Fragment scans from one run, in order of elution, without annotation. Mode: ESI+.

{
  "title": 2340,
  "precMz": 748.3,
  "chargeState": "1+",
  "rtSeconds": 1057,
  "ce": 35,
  "productMz": [360.2,325.1,684.3,553.3,342.2],
  "rel_int": [100.0,2.8,2.0,1.8,1.3]
}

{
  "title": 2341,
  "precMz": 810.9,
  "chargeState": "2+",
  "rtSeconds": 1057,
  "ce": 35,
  "productMz": [736.6,680.8,679.8,737.6,1164.6,666.1,722.7,788.1,1165.5,1221.7,1065.5,793.8,789.0,728.1,792.8,1066.5,1222.7,1166.6,994.6,723.5,1223.6,308.2,456.2,667.0,671.1,727.4,555.5,421.1],
  "rel_int": [100.0,43.7,35.6,22.1,19.3,17.4,15.3,13.8,12.6,9.8,8.8,7.9,6.6,4.9,4.7,4.5,4.0,3.9,3.7,3.2,2.8,2.8,2.6,2.5,2.2,2.1,1.7,1.7]
}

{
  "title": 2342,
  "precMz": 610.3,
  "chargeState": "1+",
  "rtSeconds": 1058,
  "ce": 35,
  "productMz": [448.3,397.3,398.3,449.2,577.3,195.2,436.2,368.3,365.2,396.5,236.1,578.4,395.3,450.3,366.2,591.3,593.2,592.3,437.2,369.3,174.2,348.2,434.2,196.2,399.2,413.3,224.2,192.1],
  "rel_int": [100.0,97.9,28.2,27.3,23.9,15.0,13.2,12.4,11.8,9.3,9.0,6.8,5.3,4.5,4.5,3.5,3.0,2.9,2.8,2.8,2.6,2.6,2.6,2.5,2.4,2.1,2.0,1.8]
}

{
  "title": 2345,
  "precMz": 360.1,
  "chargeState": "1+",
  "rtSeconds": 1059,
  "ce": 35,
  "productMz": [208.1,342.2,325.1,209.2,343.3,191.1,220.2,326.2,190.1,203.2],
  "rel_int": [100.0,20.6,13.5,11.3,7.5,3.7,2.5,2.3,2.1,1.8]
}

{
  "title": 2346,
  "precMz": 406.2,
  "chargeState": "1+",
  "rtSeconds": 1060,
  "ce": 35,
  "productMz": [209.1,227.1,191.2,131.2,388.6,370.9,145.2,149.2,228.3],
  "rel_int": [100.0,38.2,9.5,6.5,3.4,2.7,1.3,1.1,1.0]
}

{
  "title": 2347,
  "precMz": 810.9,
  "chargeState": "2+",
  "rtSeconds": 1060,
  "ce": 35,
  "productMz": [680.1,736.4,737.1,722.6,1164.6,666.1,788.2,681.0,1065.5,1165.6,1221.6,728.0,1222.7,793.8,737.9,994.5,723.6,792.9,1066.6,667.0,789.0,995.6,308.3,1223.7,1166.6,456.3,1067.6,538.4],
  "rel_int": [100.0,87.7,87.4,32.3,29.3,27.8,27.5,25.1,19.3,17.1,14.7,13.9,11.9,10.0,9.2,8.0,7.1,6.3,5.7,5.1,4.9,4.9,4.5,4.4,4.2,3.9,3.6,3.6]
}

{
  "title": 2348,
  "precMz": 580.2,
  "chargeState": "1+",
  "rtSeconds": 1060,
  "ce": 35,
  "productMz": [427.0,291.1,409.1,247.2,301.1,428.1,289.1,411.2,410.1,292.2,453.1,271.2,259.2,275.2,303.3,439.1,561.1,302.2,290.3,421.2,248.3,435.3,283.2,287.2,412.3,429.2,315.2,454.3],
  "rel_int": [100.0,64.0,57.2,24.5,21.8,21.4,21.2,19.3,14.3,9.6,7.9,7.7,6.8,6.4,5.9,5.2,5.1,4.5,4.3,4.3,3.9,3.8,3.8,3.4,3.3,2.6,1.9,1.6]
}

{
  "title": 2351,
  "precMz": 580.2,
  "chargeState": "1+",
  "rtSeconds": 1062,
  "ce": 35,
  "productMz": [427.0,291.1,409.1,247.1,301.2,411.2,428.1,289.1,410.1,275.2,292.2,453.2,271.1,303.3,302.1,259.3,439.1,561.3,287.1,412.1,435.0,283.2,290.1,248.2,429.2,454.3,436.2,276.2],
  "rel_int": [100.0,65.2,50.6,20.4,17.9,17.2,16.5,13.7,12.8,8.5,8.1,6.6,6.3,5.7,4.8,4.7,4.4,4.2,3.7,3.5,3.3,3.1,3.0,2.9,2.5,2.3,2.0,2.0]
}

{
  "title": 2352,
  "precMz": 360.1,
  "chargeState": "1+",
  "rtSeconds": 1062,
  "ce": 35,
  "productMz": [208.1,342.2,325.1,209.2,343.2,191.1,220.2,326.2,190.2,203.3],
  "rel_int": [100.0,18.3,14.3,11.3,8.1,3.3,2.7,2.6,1.9,1.4]
}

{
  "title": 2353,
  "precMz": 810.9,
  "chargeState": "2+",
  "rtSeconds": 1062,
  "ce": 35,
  "productMz": [736.4,680.1,737.1,1164.6,788.3,666.0,1165.6,1221.6,681.1,722.4,793.7,1065.4,727.8,1222.6,666.8,723.1,1166.7,738.1,789.2,1066.5,994.6,1223.6,456.3,728.8,671.3,792.9,533.4,995.6],
  "rel_int": [100.0,95.4,91.3,30.4,26.5,25.9,20.4,18.1,16.0,11.7,11.4,10.6,10.0,10.0,9.8,9.1,8.9,8.3,8.3,6.7,6.0,4.9,4.7,4.4,4.3,4.2,4.2,4.2]
}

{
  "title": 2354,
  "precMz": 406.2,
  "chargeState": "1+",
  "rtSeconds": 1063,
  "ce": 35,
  "productMz": [227.1,209.2,388.8,191.2,228.2,175.3,131.2],
  "rel_int": [100.0,18.6,10.2,6.2,1.4,1.3,1.1]
}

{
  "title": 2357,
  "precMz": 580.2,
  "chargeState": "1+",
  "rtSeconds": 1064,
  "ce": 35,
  "productMz": [427.1,291.2,409.1,247.2,301.1,428.0,411.2,289.1,410.2,271.2,292.2,303.1,453.1,275.2,435.1,259.2,439.1,287.1,283.2,248.1,412.3,561.2,290.3,429.1,302.1,421.0,543.3,288.3],
  "rel_int": [100.0,63.8,52.4,24.6,24.3,21.9,18.4,18.1,14.1,8.0,7.7,7.3,6.1,5.6,5.3,4.9,4.8,4.4,3.6,3.6,3.5,3.5,3.5,3.3,3.3,3.3,2.5,2.2]
}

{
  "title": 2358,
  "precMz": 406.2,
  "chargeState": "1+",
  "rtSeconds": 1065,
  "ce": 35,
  "productMz": [227.1,209.2,388.8,191.1,228.2],
  "rel_int": [100.0,9.3,7.9,4.5,1.2]
}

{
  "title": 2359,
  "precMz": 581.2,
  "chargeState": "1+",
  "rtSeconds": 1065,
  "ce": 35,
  "productMz": [427.1,291.1,409.1,428.1,247.1,410.2,301.1,292.1,411.2,289.1,302.1,303.2,248.2,453.0,412.3,429.1,271.2,275.1,259.2,290.1,439.1,435.2,561.1,562.1,421.1,283.1,454.2,287.3],
  "rel_int": [100.0,61.1,47.2,40.0,28.3,22.6,19.8,18.9,17.8,15.9,7.6,7.4,7.0,6.9,6.8,6.6,6.2,4.9,4.7,4.5,3.9,3.9,3.8,3.6,3.5,2.9,2.8,2.6]
}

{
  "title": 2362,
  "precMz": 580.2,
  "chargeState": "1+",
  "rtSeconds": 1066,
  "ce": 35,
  "productMz": [427.0,291.1,409.1,301.2,247.1,428.1,411.1,289.1,410.1,453.1,271.2,303.3,292.2,275.2,561.2,259.2,283.1,435.2,412.1,421.1,439.2,248.2,287.2,429.1,302.2,229.1,273.3,543.2],
  "rel_int": [100.0,70.8,49.1,27.1,25.4,22.1,21.0,18.2,12.5,10.0,9.1,7.8,6.9,6.3,4.6,4.5,4.3,4.1,3.6,3.4,3.3,2.8,2.7,2.5,2.3,1.9,1.8,1.5]
}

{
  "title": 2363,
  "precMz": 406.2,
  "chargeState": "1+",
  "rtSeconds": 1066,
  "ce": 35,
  "productMz": [227.1,209.2,388.9,191.1,388.1],
  "rel_int": [100.0,7.6,6.4,4.0,1.5]
}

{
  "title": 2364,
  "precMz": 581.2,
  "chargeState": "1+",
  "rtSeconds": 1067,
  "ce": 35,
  "productMz": [427.1,291.2,428.0,409.1,410.2,247.2,292.2,301.1,411.2,289.1,302.1,429.1,248.2,275.0,303.2,412.1,453.0,290.1,271.1,259.2,561.1,454.1,439.1,283.3,304.2,562.1,422.1,293.2],
  "rel_int": [100.0,59.0,51.9,48.3,32.9,28.4,24.7,21.0,19.1,17.3,10.3,9.6,8.5,8.1,8.1,7.8,6.5,6.5,5.9,4.8,4.0,3.7,3.6,3.4,3.4,3.4,2.8,2.8]
}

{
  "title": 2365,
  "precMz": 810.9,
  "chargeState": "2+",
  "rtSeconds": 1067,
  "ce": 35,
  "productMz": [736.6,680.0,722.6,666.1,1164.6,737.6,788.2,681.0,1165.6,1221.6,1065.6,793.3,727.6,789.1,1066.6,994.5,1222.8,728.6,308.2,667.0,723.6,1166.6,1223.7,794.0,995.4,671.6,1136.8,421.4],
  "rel_int": [100.0,54.7,17.4,15.3,15.2,14.8,13.7,11.6,10.5,9.3,7.9,5.7,4.9,4.7,4.7,4.4,4.0,4.0,3.5,3.3,3.2,3.2,3.0,2.6,2.5,1.8,1.6,1.5]
}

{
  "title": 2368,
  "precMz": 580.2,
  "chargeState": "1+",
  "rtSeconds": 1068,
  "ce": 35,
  "productMz": [427.1,291.1,409.2,428.1,301.1,247.2,289.1,410.2,411.2,292.2,275.1,271.1,453.2,303.2,259.1,435.2,561.1,302.1,290.2,248.2,439.2,429.0,412.2,273.2,287.3,229.2,454.2,283.3],
  "rel_int": [100.0,69.2,55.3,23.0,22.6,21.8,16.0,15.5,14.0,9.7,9.1,7.6,6.7,6.7,5.0,4.8,4.8,4.6,4.5,4.0,3.9,3.0,2.9,2.7,2.5,2.0,1.9,1.8]
}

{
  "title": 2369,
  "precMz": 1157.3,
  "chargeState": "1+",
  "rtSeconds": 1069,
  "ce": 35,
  "productMz": [579.2,867.2,409.3,578.3,577.1,868.4,549.5,427.1,715.2,580.2,1002.9,590.9,528.8,677.1,451.2,695.1,847.5,384.9,561.3,383.3,533.2,805.3],
  "rel_int": [100.0,12.3,11.0,6.5,5.1,4.1,3.9,3.5,3.3,2.4,2.2,2.1,2.1,2.0,1.9,1.7,1.6,1.5,1.5,1.3,1.2,1.2]
}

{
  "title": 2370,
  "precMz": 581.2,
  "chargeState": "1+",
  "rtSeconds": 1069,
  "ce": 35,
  "productMz": [427.1,291.2,428.1,409.1,247.1,410.2,292.2,411.2,301.1,289.0,302.2,248.2,412.3,303.1,429.0,271.2,290.1,453.1,439.1,561.1,275.1,259.1,454.1,562.2,435.3,440.3,276.1,293.3],
  "rel_int": [100.0,59.8,54.2,43.2,30.4,28.2,23.9,23.3,20.5,16.5,9.3,8.3,8.2,7.9,7.4,6.8,6.8,6.7,5.8,5.0,4.9,4.8,3.8,3.2,2.8,2.6,2.4,2.4]
}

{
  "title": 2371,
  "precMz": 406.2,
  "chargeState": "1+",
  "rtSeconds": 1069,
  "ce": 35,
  "productMz": [227.1,388.7,209.2,191.2,387.9],
  "rel_int": [100.0,10.7,6.4,3.6,1.4]
}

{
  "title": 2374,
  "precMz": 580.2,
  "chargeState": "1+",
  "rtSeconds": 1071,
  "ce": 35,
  "productMz": [427.1,291.1,409.1,247.1,411.2,428.1,301.1,289.2,410.1,292.1,453.0,275.1,303.1,271.1,561.0,435.1,259.1,439.1,283.1,290.2,302.1,287.2,412.2,429.1,421.1,304.2,248.2,454.2],
  "rel_int": [100.0,62.3,50.5,28.0,21.9,19.5,19.0,17.8,10.6,9.0,7.4,6.8,6.1,5.8,4.9,4.7,4.6,4.5,4.2,4.0,3.6,3.5,3.3,3.1,3.0,2.3,2.2,2.2]
}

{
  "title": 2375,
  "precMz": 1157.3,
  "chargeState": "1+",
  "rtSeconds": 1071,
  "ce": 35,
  "productMz": [579.1,867.2,409.1,427.0,577.1,866.3,864.9,868.0,849.1,560.7,713.1,721.2,411.1,433.8,1119.2,1005.3,575.1,1028.7,986.2,739.4,848.2,422.1,437.0,589.0,421.0,723.1],
  "rel_int": [100.0,14.3,9.2,7.7,7.6,5.5,5.1,4.0,3.5,3.4,3.1,2.8,2.6,2.6,2.6,2.4,2.0,2.0,1.9,1.7,1.3,1.2,1.1,1.1,1.1,1.1]
}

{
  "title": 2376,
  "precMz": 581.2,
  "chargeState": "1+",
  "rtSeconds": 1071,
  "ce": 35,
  "productMz": [427.1,291.1,409.1,428.1,247.1,410.2,301.1,292.1,411.2,289.1,412.2,303.2,453.0,302.2,271.2,429.1,248.1,290.1,439.0,259.2,275.1,561.1,435.2,454.2,287.2,562.3,283.1,440.2],
  "rel_int": [100.0,65.3,51.8,45.1,26.9,26.3,22.1,19.8,18.4,17.7,8.1,7.7,7.7,7.7,7.1,6.9,6.8,6.2,5.2,5.1,4.3,3.5,3.4,3.2,2.6,2.4,2.4,2.3]
}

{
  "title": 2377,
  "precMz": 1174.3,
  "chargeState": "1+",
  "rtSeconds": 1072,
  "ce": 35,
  "productMz": [579.1,866.7,409.1,427.2,426.6,580.3,594.1,576.3,867.6,811.0,864.2,957.3,559.2,399.3,411.4,535.2],
  "rel_int": [100.0,24.2,8.3,5.2,4.5,3.9,2.5,2.4,2.0,1.8,1.7,1.5,1.4,1.3,1.2,1.1]
}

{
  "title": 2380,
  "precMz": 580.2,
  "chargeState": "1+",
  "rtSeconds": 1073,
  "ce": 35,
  "productMz": [427.1,291.1,409.1,247.1,301.1,410.1,428.1,411.2,289.2,275.1,292.2,303.2,271.2,259.1,439.1,453.2,248.2,302.2,429.0,283.2,561.0,435.3,290.1,287.2,412.3,272.5,562.2,421.2],
  "rel_int": [100.0,66.4,54.9,30.3,23.9,17.9,17.6,15.0,14.1,10.9,10.0,7.6,7.5,6.3,5.9,5.2,4.8,4.3,4.1,4.0,3.9,3.4,3.2,3.1,2.6,2.4,2.3,2.1]
}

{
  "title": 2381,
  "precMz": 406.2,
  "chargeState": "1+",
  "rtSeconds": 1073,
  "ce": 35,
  "productMz": [227.1,388.7,209.3,191.1,387.7],
  "rel_int": [100.0,13.7,5.5,3.5,1.1]
}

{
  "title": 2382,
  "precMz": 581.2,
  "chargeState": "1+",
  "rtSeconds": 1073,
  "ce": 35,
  "productMz": [427.0,291.1,428.1,409.1,247.2,410.1,292.2,301.0,411.2,289.1,429.2,303.2,412.1,248.1,302.1,290.1,271.2,453.1,275.1,259.2,562.2,435.1,454.2,439.3,440.2,293.2,561.0,287.2],
  "rel_int": [100.0,62.7,50.0,49.2,28.9,27.1,22.1,18.3,17.5,17.3,9.0,8.0,7.7,7.5,7.0,6.9,6.7,5.8,5.5,5.1,3.7,3.7,3.7,3.6,3.1,3.0,2.9,2.8]
}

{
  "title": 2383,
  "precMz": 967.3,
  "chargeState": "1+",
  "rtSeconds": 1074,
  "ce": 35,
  "productMz": [579.0,291.1,429.0,411.1,409.7,678.2,832.9,609.6,676.9,448.3,289.1,749.6,421.4,287.3],
  "rel_int": [100.0,12.8,11.5,6.7,5.8,5.4,4.9,4.4,3.9,3.9,3.4,3.3,2.9,2.3]
}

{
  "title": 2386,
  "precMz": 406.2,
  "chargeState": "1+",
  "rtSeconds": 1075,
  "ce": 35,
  "productMz": [227.1,388.8,209.2,191.2,387.9],
  "rel_int": [100.0,11.3,4.6,2.5,1.8]
}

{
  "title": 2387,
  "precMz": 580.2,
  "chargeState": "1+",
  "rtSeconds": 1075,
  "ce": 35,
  "productMz": [427.1,291.1,409.1,247.1,428.1,301.2,411.2,289.0,292.2,410.1,453.1,271.2,275.1,303.2,259.2,435.3,439.1,302.1,290.1,561.2,287.2,248.2,273.2,229.1,421.1,412.2,283.1,304.4],
  "rel_int": [100.0,69.0,48.1,26.4,21.8,19.7,18.1,17.8,11.0,9.3,8.9,8.1,6.9,6.5,4.8,4.6,4.3,3.7,3.5,3.4,3.4,2.9,2.4,2.4,2.0,2.0,1.9,1.9]
}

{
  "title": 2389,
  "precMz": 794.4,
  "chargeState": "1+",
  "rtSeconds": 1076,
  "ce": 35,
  "productMz": [406.1,227.2,388.1,388.8,406.7,405.5,551.0,495.5,226.3,440.2,438.5,345.2],
  "rel_int": [100.0,44.5,9.1,7.4,6.7,6.5,6.3,3.1,2.0,1.5,1.2,1.1]
}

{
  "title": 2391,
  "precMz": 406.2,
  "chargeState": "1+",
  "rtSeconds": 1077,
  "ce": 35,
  "productMz": [227.2,388.9,209.1,388.2,191.3],
  "rel_int": [100.0,10.8,4.4,4.2,2.6]
}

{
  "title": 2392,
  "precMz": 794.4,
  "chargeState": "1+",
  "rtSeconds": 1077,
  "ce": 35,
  "productMz": [406.1,227.2,388.4,389.3,759.4,706.7,371.2,775.6,688.1,408.3,228.2,550.8,579.0,777.3],
  "rel_int": [100.0,28.6,14.8,2.9,2.3,2.0,1.9,1.8,1.5,1.5,1.5,1.5,1.3,1.1]
}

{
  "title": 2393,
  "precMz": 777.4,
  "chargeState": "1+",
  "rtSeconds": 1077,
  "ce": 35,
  "productMz": [227.2,679.2,596.6,563.6,740.7,614.4,371.3,551.3,653.5,759.3,388.3,553.0,506.1,723.2,764.2,532.9,251.0,387.6,566.5,760.5,613.0],
  "rel_int": [100.0,70.8,54.2,24.8,20.1,15.8,14.1,13.7,13.2,12.8,12.7,11.7,11.6,10.6,9.8,9.3,9.1,7.8,6.5,3.2,3.2]
}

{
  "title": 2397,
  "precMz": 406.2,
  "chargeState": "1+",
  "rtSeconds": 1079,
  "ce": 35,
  "productMz": [227.1,388.7,209.3,191.2,387.9],
  "rel_int": [100.0,13.3,4.6,2.6,1.2]
}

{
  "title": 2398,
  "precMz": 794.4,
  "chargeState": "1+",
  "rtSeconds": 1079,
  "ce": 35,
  "productMz": [406.1,227.2,569.8,708.3,611.4,752.3,567.4,389.1,556.3,285.6,588.3,387.7,469.4,489.4,388.5,608.3,244.3,664.5,671.6,551.6],
  "rel_int": [100.0,31.6,10.4,7.0,6.2,4.5,3.7,3.7,3.6,3.3,3.1,2.9,2.8,2.5,2.5,2.4,2.3,1.6,1.6,1.1]
}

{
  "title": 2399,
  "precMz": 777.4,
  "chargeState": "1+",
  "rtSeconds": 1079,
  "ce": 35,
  "productMz": [227.2,597.1,732.5,518.3,388.1,551.1,452.0,459.1,701.5,407.0,595.9,615.0,515.3,538.3,655.2,267.0],
  "rel_int": [100.0,89.1,50.4,35.5,25.9,25.6,19.5,19.5,19.4,18.6,15.5,15.0,14.0,7.4,6.5,5.8]
}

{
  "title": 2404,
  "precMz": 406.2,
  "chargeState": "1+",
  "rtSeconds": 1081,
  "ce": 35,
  "productMz": [227.1,388.7,209.1,191.1,388.0],
  "rel_int": [100.0,12.4,6.1,3.2,1.6]
}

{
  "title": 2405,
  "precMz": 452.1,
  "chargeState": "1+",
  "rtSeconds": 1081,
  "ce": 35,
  "productMz": [289.1,290.1,273.2,261.1,433.1,139.2,313.1,151.1,415.1,271.2,274.2,397.2,331.2,262.1,355.2,135.1,301.2,291.2,163.0,295.2,287.3,314.1],
  "rel_int": [100.0,15.2,14.8,8.2,4.5,4.0,3.8,3.6,3.5,3.2,3.2,2.0,1.8,1.8,1.8,1.7,1.6,1.5,1.2,1.2,1.0,1.0]
}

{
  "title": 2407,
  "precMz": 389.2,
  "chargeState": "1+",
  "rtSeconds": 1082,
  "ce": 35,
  "productMz": [227.2,371.4,209.2,370.3,321.9,191.3,189.2,322.6,307.7,272.2,129.0,287.1,372.2,358.6,353.2,167.2,373.3,295.8,328.5,213.3,219.3,267.8,161.5,135.0,379.5,149.1,336.2,380.1],
  "rel_int": [100.0,30.9,16.2,12.8,6.7,6.4,6.2,5.2,4.7,4.6,4.3,4.0,4.0,3.9,3.8,3.4,3.2,3.2,3.0,2.9,2.9,2.8,2.4,2.3,2.2,2.2,2.2,2.1]
}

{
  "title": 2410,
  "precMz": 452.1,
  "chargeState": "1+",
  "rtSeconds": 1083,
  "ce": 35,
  "productMz": [289.1,273.2,290.1,261.1,313.1,139.1,433.2,415.0,151.1,355.1,274.2,135.1,287.2,301.1,271.2,397.1,331.2,291.1,163.0,314.2],
  "rel_int": [100.0,13.9,13.0,9.2,4.7,4.6,4.1,3.7,2.9,2.1,1.7,1.5,1.5,1.5,1.4,1.3,1.3,1.2,1.2,1.1]
}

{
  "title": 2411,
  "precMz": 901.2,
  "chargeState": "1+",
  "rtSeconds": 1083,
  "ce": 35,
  "productMz": [449.2,287.1,657.2,451.1,750.3,450.4,658.2,355.3,289.2,301.1,737.2,672.2,273.2,541.1],
  "rel_int": [100.0,90.1,15.4,14.0,5.2,4.2,3.6,2.5,2.4,1.6,1.5,1.5,1.3,1.1]
}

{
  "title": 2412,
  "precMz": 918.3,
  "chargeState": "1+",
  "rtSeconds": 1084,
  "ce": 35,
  "productMz": [451.2,289.3,467.9,273.2,261.1,449.0,355.4,415.1,271.2],
  "rel_int": [100.0,19.5,12.6,2.3,2.1,1.8,1.4,1.3,1.1]
}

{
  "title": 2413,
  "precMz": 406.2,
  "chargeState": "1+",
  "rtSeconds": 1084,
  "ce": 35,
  "productMz": [227.1,388.5,209.3,389.2,191.2,387.7,371.3,334.0],
  "rel_int": [100.0,9.6,5.7,4.9,2.8,2.3,1.2,1.1]
}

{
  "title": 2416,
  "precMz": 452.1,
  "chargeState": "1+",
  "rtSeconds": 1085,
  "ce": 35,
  "productMz": [289.1,273.1,290.1,261.1,415.1,313.1,139.1,151.1,274.2,355.1,433.1,397.1,331.2,271.2,301.1,262.2,287.2,135.1,291.2],
  "rel_int": [100.0,15.8,15.8,9.2,4.9,4.7,4.6,3.2,3.1,3.1,3.0,2.0,1.9,1.8,1.8,1.7,1.6,1.5,1.1]
}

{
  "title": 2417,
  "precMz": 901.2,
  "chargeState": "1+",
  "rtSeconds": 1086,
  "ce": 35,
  "productMz": [449.2,287.2,451.2,576.4,289.0,447.0,810.3,450.2,737.2,273.2,628.7,804.0,787.1,657.1,585.5,557.1],
  "rel_int": [100.0,74.1,7.7,4.0,2.9,2.6,2.5,2.4,1.7,1.6,1.6,1.5,1.2,1.2,1.0,1.0]
}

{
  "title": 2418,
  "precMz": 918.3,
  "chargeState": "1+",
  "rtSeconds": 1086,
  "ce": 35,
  "productMz": [451.2,289.2,467.8,287.1,271.3,273.1,261.3,466.5,433.0,330.9],
  "rel_int": [100.0,22.2,12.1,2.4,2.4,2.3,1.5,1.4,1.1,1.1]
}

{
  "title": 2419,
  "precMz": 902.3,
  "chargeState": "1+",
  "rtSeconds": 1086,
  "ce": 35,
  "productMz": [449.1,287.1,451.1,450.1,288.2,452.2,721.6],
  "rel_int": [100.0,66.9,10.0,8.3,3.7,3.3,1.5]
}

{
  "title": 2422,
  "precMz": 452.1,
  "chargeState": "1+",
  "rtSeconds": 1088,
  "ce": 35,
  "productMz": [289.1,273.2,290.1,261.1,313.1,139.1,415.1,433.2,151.0,355.2,271.3,274.1,135.1,397.1,331.2,287.3,291.2,163.0,262.2],
  "rel_int": [100.0,15.1,13.5,7.7,4.3,3.8,3.7,3.1,2.8,2.4,2.3,1.9,1.8,1.5,1.5,1.4,1.2,1.1,1.1]
}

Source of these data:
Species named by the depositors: Glycine max
MS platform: LTQ-FT (Thermo Fisher Scientific)
Sample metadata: cultivar: Tanbakuro; tissue: green seed; organism: Glycine max
Project: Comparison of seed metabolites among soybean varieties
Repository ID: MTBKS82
